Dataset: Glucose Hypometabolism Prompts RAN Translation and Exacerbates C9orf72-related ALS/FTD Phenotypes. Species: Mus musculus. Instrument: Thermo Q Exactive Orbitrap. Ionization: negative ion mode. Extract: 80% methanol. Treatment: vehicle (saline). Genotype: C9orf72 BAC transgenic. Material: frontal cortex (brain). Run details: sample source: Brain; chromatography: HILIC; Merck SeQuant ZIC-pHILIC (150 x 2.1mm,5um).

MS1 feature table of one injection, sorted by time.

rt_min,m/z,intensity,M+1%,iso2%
11.25,345.063,9.2e4,-,-
11.25,156.005,8.3e4,-,-
11.25,357.134,7.6e4,-,-
11.25,234.033,4.4e4,-,-
11.25,343.091,4.0e4,-,-
11.25,337.089,3.4e4,-,-
11.27,71.014,2.2e5,-,-
11.27,201.021,2.0e5,-,-
11.27,436.023,2.0e5,-,-
11.27,522.087,1.6e5,-,-
11.27,331.055,1.0e5,-,-
11.27,369.056,9.5e4,-,-
11.27,419.009,8.9e4,-,-
11.27,258.061,8.3e4,-,-
11.27,452.980,3.9e4,-,-
11.27,526.072,3.7e4,-,-
11.27,350.881,2.7e4,-,-
11.29,234.991,2.3e5,-,-
11.29,504.090,1.8e5,-,-
11.29,351.078,1.2e5,-,-
11.29,321.087,1.1e5,-,-
11.29,94.030,7.9e4,-,-
11.29,360.034,7.2e4,-,-
11.29,534.122,3.5e4,-,-
11.31,146.057,2.0e5,-,-
11.31,174.708,1.7e5,-,-
11.31,145.805,1.5e5,-,-
11.31,349.041,1.4e5,-,-
11.31,146.289,1.3e5,-,-
11.31,129.032,8.5e4,-,-
11.31,357.027,7.9e4,-,-
11.31,152.035,7.6e4,-,-
11.31,169.087,7.3e4,-,-
11.31,89.763,2.9e4,-,-
11.33,374.041,2.7e5,-,-
11.33,113.024,2.6e5,-,-
11.33,175.039,2.4e5,-,-
11.33,137.024,1.5e5,-,-
11.33,257.028,1.1e5,-,-
11.33,128.030,8.4e4,-,-
